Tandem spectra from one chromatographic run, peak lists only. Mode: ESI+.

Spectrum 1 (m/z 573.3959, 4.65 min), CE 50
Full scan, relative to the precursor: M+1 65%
70.065 100
90.103 66
129.013 65
215.079 72
225.161 92
569.524 68

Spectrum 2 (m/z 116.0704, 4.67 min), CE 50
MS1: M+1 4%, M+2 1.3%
70.065 100
116.070 19

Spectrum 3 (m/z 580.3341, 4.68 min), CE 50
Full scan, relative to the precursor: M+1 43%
70.065 100
84.899 10
149.186 8
343.978 10

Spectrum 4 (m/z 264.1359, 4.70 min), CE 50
70.065 100
71.068 37
120.081 1
121.084 1

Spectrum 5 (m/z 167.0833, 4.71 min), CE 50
80.057 1
92.058 1
94.073 2
103.054 2
104.057 13
108.052 3
120.081 14
121.084 100
132.052 3

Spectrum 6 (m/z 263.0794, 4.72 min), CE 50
70.065 100
120.080 1
228.417 4

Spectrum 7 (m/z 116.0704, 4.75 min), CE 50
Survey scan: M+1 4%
70.065 100
116.070 18

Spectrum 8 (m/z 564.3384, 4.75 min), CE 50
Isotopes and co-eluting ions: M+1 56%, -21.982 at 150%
70.065 100
140.063 17
311.102 29
391.833 19

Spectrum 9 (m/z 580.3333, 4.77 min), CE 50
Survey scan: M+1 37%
70.065 100
130.959 6
263.139 18
424.686 7

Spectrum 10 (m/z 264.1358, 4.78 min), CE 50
70.065 100
71.068 37

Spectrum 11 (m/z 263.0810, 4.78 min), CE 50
70.065 100
120.081 1

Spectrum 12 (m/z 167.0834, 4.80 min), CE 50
80.058 1
93.070 1
94.073 2
103.054 3
104.058 14
107.049 1
108.053 2
120.081 14
121.084 100
132.052 3

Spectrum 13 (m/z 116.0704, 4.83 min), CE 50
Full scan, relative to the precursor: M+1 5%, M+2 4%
70.065 100
116.070 18

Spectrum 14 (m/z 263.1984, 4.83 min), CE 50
70.065 100
120.081 1

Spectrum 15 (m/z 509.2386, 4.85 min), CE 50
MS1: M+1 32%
94.461 18
123.392 17
228.429 100

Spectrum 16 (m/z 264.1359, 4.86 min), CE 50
70.065 100
71.068 36

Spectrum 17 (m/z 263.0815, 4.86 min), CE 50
70.065 100
120.080 1
228.417 4

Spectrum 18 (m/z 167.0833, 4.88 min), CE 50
80.057 1
94.073 2
103.054 3
104.057 13
108.052 3
120.080 14
121.084 100
132.053 2

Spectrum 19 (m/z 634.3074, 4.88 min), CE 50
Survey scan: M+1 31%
67.453 6
70.065 100
72.176 6
74.632 5
196.705 7
228.385 8
228.408 29
228.474 6
263.139 17
612.604 6

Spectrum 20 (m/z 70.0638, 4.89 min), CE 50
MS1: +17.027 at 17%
43.054 1
68.049 1
70.065 100

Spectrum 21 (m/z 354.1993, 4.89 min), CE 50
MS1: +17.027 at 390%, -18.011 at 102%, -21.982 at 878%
70.065 25
84.045 56
86.097 59
96.044 24
152.107 62
211.105 52
241.117 36
255.132 71
310.175 44
354.203 100

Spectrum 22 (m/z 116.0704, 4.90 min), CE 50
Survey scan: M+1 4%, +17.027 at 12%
70.065 100
116.070 19

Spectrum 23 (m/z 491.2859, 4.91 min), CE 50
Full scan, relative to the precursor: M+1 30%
70.065 100
120.081 38
245.147 26
282.777 25

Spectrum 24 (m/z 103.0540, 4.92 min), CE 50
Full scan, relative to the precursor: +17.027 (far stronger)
51.023 1
77.038 22
86.096 2
95.049 12
103.054 100

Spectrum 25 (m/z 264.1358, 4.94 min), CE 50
70.065 100
71.068 38
120.081 1

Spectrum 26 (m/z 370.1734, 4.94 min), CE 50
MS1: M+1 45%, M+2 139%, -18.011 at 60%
70.065 100
127.087 72
155.081 49
233.017 46
268.813 48

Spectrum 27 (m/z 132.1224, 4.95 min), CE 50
41.038 1
43.054 3
44.049 12
86.096 100

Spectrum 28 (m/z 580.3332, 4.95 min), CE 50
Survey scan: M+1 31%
63.082 8
70.015 8
70.065 100
263.139 12

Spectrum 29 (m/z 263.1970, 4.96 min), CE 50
70.065 100
120.081 1
228.404 2

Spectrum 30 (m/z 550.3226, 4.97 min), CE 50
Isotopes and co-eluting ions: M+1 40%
70.065 100
94.556 4
112.252 3
136.075 4
148.717 4
228.409 24
263.140 15

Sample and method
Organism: Escherichia coli
Instrument: Thermo Orbitrap Exploris 240
Treatment: untreated growth control
Strain: clinical isolate
Material: culture supernatant
Time: 2 h
Sample: timepoint: 2h; sample source: E coli bacteria medium supernatant
Project: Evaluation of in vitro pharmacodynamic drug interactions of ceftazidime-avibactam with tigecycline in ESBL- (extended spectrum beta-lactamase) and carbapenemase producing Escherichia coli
